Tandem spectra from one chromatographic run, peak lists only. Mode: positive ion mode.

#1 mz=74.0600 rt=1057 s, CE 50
# Peak m/z;I
46.0651;100

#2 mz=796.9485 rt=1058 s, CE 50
# Peak m/z;I
815.0991;100
1382.2465;88

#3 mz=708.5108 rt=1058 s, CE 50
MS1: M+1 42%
# Peak m/z;I
87.0622;15
94.8674;17
177.8747;16
219.7563;17
327.0785;94
383.1419;63
439.2040;69
495.2672;100
551.3286;85
607.3923;45

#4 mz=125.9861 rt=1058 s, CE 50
# Peak m/z;I
79.0444;72
108.0441;100
124.0380;66

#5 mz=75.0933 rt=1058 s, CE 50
# Peak m/z;I
40.2608;22
44.2981;21
45.8589;23
46.0649;100
47.0683;91
57.2573;23

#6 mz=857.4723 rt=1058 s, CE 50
# Peak m/z;I
430.0241;81
430.7583;93
587.7202;81
590.2065;90
590.3549;92
592.4294;89
641.9323;88
647.9131;92
667.8471;100
703.3883;95
724.1812;87
775.1272;82

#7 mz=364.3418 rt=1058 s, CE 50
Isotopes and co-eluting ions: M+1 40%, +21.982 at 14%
# Peak m/z;I
51.6200;81
56.6473;92
109.1492;100
136.4484;77
163.2403;72
230.5856;82
237.3325;72
254.3261;81
260.5282;75
261.0851;75
312.7914;78

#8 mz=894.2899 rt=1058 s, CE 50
# Peak m/z;I
136.3321;88
144.9288;87
178.4766;100
185.5221;85
220.8362;92
247.6876;96
250.2667;87

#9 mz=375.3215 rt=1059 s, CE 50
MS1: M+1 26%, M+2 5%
# Peak m/z;I
107.3859;93
116.5581;93
224.2753;100

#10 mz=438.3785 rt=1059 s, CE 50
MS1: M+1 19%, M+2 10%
# Peak m/z;I
52.7319;82
55.1294;97
56.3472;88
70.2524;87
89.0595;100
300.4920;97
386.2039;92

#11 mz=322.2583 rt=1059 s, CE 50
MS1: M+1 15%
# Peak m/z;I
53.2508;92
65.3652;84
93.2613;85
95.4580;85
101.5107;99
113.6860;86
158.6680;100

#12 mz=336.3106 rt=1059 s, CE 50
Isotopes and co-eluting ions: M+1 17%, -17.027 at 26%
# Peak m/z;I
52.8784;71
59.0177;87
86.3973;76
87.5835;79
98.7056;89
228.4271;100

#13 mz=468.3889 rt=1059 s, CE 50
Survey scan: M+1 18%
# Peak m/z;I
68.8132;77
70.1335;85
88.5763;82
89.0596;100
358.9499;82

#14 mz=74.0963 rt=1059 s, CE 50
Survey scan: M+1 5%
# Peak m/z;I
46.0651;11
74.0964;100

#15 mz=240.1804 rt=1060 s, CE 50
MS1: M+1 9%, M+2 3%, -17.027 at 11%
# Peak m/z;I
89.0594;100
188.8031;93
192.9470;82
219.9904;97
227.8537;87

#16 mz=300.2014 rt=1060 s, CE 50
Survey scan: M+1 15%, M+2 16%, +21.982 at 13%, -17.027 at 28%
# Peak m/z;I
55.5912;71
82.1387;100
89.0607;99
93.5878;96
100.5768;91
119.4533;80
193.0651;92

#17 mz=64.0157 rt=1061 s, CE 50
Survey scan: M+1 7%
# Peak m/z;I
40.3002;84
40.6324;78
42.6325;74
45.5502;75
46.4162;75
49.2610;100
50.4037;78
52.2435;80
53.1404;92
54.4083;92
57.7476;79
59.3491;92
60.0822;91
60.2158;79

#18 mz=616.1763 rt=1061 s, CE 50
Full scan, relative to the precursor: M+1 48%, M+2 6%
# Peak m/z;I
70.9500;16
130.0500;16
483.1222;18
497.1424;67
498.1511;83
557.1660;82
616.1763;100

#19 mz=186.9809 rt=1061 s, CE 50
# Peak m/z;I
64.4592;46
69.4335;42
87.2333;46
102.7149;53
117.4389;43
119.9755;100
161.3891;54

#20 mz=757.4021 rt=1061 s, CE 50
# Peak m/z;I
84.7497;77
96.6345;81
184.8408;100
204.9703;95
235.9049;82

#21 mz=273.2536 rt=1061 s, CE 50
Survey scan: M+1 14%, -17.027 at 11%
# Peak m/z;I
64.1852;100
73.1188;89
94.1286;83
94.6771;82
145.9319;86
200.9278;82

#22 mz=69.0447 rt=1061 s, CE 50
# Peak m/z;I
41.6567;13
50.1010;13
50.1047;13
66.2170;13
69.0447;100

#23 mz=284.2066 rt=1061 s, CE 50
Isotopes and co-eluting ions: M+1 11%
# Peak m/z;I
56.9652;86
89.0592;100
103.6249;77

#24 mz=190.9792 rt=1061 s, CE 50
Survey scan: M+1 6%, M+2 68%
# Peak m/z;I
50.7662;51
52.7204;52
71.5327;53
75.6996;47
104.6836;46
105.9633;100

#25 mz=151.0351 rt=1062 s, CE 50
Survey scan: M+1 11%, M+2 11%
# Peak m/z;I
45.0335;100
82.0141;30
100.0245;29
110.0091;55
128.0195;56
151.0354;30

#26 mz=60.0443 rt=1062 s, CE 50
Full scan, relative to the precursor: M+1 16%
# Peak m/z;I
42.0337;2
43.0178;37
60.0443;100

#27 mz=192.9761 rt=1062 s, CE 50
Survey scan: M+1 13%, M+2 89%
# Peak m/z;I
52.8613;52
54.8690;56
55.5101;66
72.7521;48
84.9833;56
107.9603;100
163.7572;59

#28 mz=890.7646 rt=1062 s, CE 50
# Peak m/z;I
110.0711;100
235.9478;55
438.5045;60
524.9777;58
662.5169;50
783.6456;51

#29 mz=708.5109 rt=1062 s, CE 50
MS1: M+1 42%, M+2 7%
# Peak m/z;I
251.0480;23
327.0777;100
383.1401;42
439.2025;42
495.2664;99
551.3302;96
607.3909;53

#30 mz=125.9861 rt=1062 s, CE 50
# Peak m/z;I
57.3158;100
61.0591;95
84.2611;96
108.0445;95

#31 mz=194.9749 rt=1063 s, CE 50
# Peak m/z;I
45.0334;100
84.0691;15
89.0599;38
155.1774;18

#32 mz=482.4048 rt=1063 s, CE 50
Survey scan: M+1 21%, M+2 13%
# Peak m/z;I
52.1326;92
55.2058;82
89.0598;100
89.6663;81

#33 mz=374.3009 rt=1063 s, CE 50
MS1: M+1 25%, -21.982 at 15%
# Peak m/z;I
57.4496;81
61.2683;93
75.8614;92
174.5573;100
263.0252;91
308.0197;83

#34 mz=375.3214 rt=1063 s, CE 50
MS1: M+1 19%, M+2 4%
# Peak m/z;I
60.2192;71
73.5416;100
193.1761;75
290.5976;80
304.9132;76

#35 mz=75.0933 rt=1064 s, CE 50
# Peak m/z;I
42.5743;24
43.0462;28
46.0650;100
47.0684;71
56.8160;26
63.0775;24

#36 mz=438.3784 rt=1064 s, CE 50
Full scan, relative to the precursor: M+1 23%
# Peak m/z;I
92.9042;94
153.9940;84
186.8095;100
248.9978;81
298.1149;92

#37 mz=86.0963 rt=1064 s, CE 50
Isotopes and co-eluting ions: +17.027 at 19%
# Peak m/z;I
52.0312;47
86.0965;100

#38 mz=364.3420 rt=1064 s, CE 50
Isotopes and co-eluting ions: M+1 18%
# Peak m/z;I
55.1491;88
56.1897;89
148.8752;100

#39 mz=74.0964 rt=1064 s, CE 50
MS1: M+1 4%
# Peak m/z;I
46.0651;11
74.0964;100

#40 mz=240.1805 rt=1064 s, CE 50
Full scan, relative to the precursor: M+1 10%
# Peak m/z;I
85.0480;96
137.1126;76
150.1143;100
158.1513;95

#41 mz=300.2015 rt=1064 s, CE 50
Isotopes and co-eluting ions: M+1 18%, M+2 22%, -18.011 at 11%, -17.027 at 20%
# Peak m/z;I
72.0187;84
110.9068;80
184.7935;89
216.9237;100

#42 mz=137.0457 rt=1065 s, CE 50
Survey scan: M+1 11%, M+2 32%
# Peak m/z;I
58.1235;14
60.0425;14
60.2327;14
72.0509;15
79.6955;15
85.1870;14
137.0457;100

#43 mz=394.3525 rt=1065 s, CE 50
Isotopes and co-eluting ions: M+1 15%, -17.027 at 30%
# Peak m/z;I
51.1976;77
70.6106;80
86.6423;76
97.2658;100
147.3437;90
187.7121;92
235.2188;77
245.4921;83
256.7448;85

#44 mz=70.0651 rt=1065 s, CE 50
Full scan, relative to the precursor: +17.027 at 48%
# Peak m/z;I
66.9428;17
70.0650;100

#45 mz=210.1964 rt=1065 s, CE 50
# Peak m/z;I
49.8125;94
50.8989;100
77.1754;89
79.4050;93

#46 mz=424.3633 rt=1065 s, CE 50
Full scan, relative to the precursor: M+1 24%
# Peak m/z;I
97.3139;100
116.7861;93
189.8199;94
228.4292;95

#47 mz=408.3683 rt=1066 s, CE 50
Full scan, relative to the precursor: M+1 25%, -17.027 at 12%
# Peak m/z;I
82.4709;95
139.8172;78
157.6572;79
175.5843;100
191.1167;95
218.5497;82

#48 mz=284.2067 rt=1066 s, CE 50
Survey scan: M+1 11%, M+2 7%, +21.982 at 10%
# Peak m/z;I
52.8273;72
68.1917;79
91.0073;100
126.9205;93
166.8387;75

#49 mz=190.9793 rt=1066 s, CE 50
# Peak m/z;I
45.0822;56
48.5901;56
60.4462;58
71.3131;57
72.2850;50
91.0953;56
105.9632;100
116.3495;50
164.7272;51

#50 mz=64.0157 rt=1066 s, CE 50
# Peak m/z;I
43.9316;92
44.6029;98
58.1048;100

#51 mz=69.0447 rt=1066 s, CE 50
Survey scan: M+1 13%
# Peak m/z;I
40.8991;17
59.8328;17
69.0448;100

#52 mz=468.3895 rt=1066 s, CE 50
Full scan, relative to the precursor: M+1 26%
# Peak m/z;I
50.6690;76
54.5716;100
59.8712;76
62.0306;78
64.6411;78
68.4079;72
77.2896;76
80.7654;73
84.7252;77
87.2862;78
137.9570;68
147.4379;75
288.8478;83
310.5705;79

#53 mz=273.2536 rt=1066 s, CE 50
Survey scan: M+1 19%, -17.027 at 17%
# Peak m/z;I
102.9242;97
124.8560;94
165.6991;96
169.5593;100
218.9186;91

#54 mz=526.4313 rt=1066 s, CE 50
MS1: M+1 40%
# Peak m/z;I
55.7644;87
64.1294;100
73.2452;82
73.7028;79
76.3984;83
172.0372;86
417.8311;94

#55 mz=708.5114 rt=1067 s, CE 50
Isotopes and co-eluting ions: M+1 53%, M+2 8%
# Peak m/z;I
327.0788;86
383.1378;84
439.2042;67
495.2670;90
551.3284;100
607.3894;40

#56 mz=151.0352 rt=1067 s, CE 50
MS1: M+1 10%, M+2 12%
# Peak m/z;I
45.0335;100
68.9823;28
73.0488;42
82.0138;33
110.0086;35
128.0197;69

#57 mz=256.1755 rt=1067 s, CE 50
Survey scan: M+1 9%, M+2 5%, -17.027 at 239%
# Peak m/z;I
52.9689;92
53.9033;84
57.9816;88
87.0794;90
97.9978;87
103.9790;86
150.8869;92
169.1070;91
205.0917;85
211.0082;100
214.1984;86
227.0738;93
233.0777;86
254.2564;84

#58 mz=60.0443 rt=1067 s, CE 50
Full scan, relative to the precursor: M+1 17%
# Peak m/z;I
42.0338;2
43.0178;36
60.0443;100

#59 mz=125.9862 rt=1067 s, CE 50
# Peak m/z;I
69.9972;70
101.0020;72
108.0445;100

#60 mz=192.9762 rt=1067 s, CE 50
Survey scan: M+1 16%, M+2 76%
# Peak m/z;I
60.8204;98
74.0777;97
101.6027;100
162.5692;98
185.3765;92

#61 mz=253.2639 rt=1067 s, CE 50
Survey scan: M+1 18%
# Peak m/z;I
70.9902;34
90.6640;24
146.7955;26
253.2644;100

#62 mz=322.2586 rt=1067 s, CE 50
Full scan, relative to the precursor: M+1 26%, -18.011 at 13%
# Peak m/z;I
53.3868;94
63.5935;71
65.2277;87
97.0244;76
124.5222;79
134.1361;100

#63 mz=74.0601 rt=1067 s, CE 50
# Peak m/z;I
46.0651;100

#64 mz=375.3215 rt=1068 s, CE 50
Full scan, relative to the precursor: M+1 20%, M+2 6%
# Peak m/z;I
62.3614;90
62.9690;100
77.5272;98
77.8752;87
102.9503;97

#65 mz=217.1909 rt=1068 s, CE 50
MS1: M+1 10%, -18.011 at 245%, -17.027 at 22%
# Peak m/z;I
48.7231;77
50.3737;85
68.0090;84
76.8017;78
81.4290;85
158.0152;100

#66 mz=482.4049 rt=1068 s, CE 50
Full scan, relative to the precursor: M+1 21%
# Peak m/z;I
89.0594;100
107.8755;79
244.7658;81
297.9946;89

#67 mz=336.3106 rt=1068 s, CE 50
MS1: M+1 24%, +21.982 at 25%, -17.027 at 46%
# Peak m/z;I
56.0774;86
62.9269;99
77.0341;91
85.8732;90
113.9282;85
161.1185;97
164.9833;86
166.0395;95
166.0583;90
166.1319;94
190.8720;100
266.0597;88
287.7846;85
320.8333;91

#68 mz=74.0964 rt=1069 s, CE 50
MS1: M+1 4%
# Peak m/z;I
46.0651;10
74.0964;100

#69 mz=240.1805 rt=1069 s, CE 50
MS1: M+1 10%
# Peak m/z;I
93.2314;93
98.6756;100
152.4398;93

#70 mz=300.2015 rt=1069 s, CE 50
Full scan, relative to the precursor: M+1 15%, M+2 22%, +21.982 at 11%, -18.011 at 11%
# Peak m/z;I
55.7424;88
89.0596;100
130.6360;95
130.9267;84

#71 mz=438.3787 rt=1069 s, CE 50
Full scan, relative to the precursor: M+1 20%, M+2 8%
# Peak m/z;I
50.9450;100
57.9600;90
96.0217;82
213.1715;98

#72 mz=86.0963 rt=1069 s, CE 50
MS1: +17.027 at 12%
# Peak m/z;I
41.2865;34
86.0965;100

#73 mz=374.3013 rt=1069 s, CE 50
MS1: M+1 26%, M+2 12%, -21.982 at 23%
# Peak m/z;I
63.3529;93
91.3414;85
94.3296;95
256.9430;100

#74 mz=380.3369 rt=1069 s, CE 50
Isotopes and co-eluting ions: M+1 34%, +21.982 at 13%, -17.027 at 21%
# Peak m/z;I
52.5211;98
55.3017;84
55.5366;100
94.6747;96
95.2896;93
147.0287;88
377.7697;95

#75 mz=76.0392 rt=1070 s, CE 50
# Peak m/z;I
66.5343;44
76.0393;100

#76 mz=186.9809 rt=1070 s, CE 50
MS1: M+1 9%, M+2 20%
# Peak m/z;I
53.9340;52
94.7240;54
118.9674;59
119.9756;100

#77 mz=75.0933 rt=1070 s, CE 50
# Peak m/z;I
44.8587;26
46.0650;96
46.3272;28
47.0619;26
47.0684;100
54.3969;26

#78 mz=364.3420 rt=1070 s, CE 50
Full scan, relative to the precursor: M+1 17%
# Peak m/z;I
62.9453;86
68.0382;73
221.7851;100
228.8999;86

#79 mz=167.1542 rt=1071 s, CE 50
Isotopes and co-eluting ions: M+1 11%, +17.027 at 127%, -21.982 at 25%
# Peak m/z;I
84.9599;36
167.1538;100

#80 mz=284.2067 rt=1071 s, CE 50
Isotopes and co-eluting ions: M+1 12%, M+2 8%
# Peak m/z;I
50.0131;85
55.2500;97
59.5755;100
123.8421;92
243.2299;92

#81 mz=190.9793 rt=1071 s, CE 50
# Peak m/z;I
46.5082;69
72.9484;58
85.1639;60
104.3764;66
105.9629;100

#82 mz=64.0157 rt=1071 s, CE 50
# Peak m/z;I
51.5286;100

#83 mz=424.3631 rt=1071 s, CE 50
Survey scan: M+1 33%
# Peak m/z;I
55.4754;100
65.7365;93
71.6234;87
97.2069;83
126.6776;96
128.6323;91
148.4494;95

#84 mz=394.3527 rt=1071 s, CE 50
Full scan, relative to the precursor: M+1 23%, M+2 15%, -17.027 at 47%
# Peak m/z;I
71.0716;91
133.8929;98
278.3083;100

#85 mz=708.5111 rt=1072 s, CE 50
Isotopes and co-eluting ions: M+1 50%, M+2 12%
# Peak m/z;I
100.9296;11
175.9964;11
251.0474;17
327.0782;85
383.1400;53
439.2001;55
495.2653;100
551.3271;88
607.3915;35

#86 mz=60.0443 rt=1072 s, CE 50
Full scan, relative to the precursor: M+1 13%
# Peak m/z;I
42.0338;1
42.0359;1
43.0178;36
47.9959;1
60.0443;100

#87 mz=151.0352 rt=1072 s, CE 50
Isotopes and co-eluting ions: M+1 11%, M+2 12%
# Peak m/z;I
43.9750;32
45.0335;100
86.9931;41
128.0201;48

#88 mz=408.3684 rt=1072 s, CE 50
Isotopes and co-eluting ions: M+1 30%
# Peak m/z;I
89.0600;100
112.1338;81
180.8676;88
224.0898;80
377.7027;89

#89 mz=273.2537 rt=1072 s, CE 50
# Peak m/z;I
72.5107;47
87.7225;42
87.9250;43
101.1808;41
180.0810;100

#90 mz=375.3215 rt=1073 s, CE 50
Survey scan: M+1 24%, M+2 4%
# Peak m/z;I
180.8087;96
232.9399;100
267.9464;86
366.8453;93

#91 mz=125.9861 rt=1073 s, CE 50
# Peak m/z;I
40.6435;83
44.3817;68
64.3316;77
64.8630;77
67.3063;73
106.1543;74
107.2626;84
108.0452;100

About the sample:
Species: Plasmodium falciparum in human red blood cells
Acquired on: Thermo Orbitrap Exploris 240
Time: 12 h
Strain: PfD7-GFP
Health: infected
Material: red blood cells
Treatment: vehicle (DMSO)
This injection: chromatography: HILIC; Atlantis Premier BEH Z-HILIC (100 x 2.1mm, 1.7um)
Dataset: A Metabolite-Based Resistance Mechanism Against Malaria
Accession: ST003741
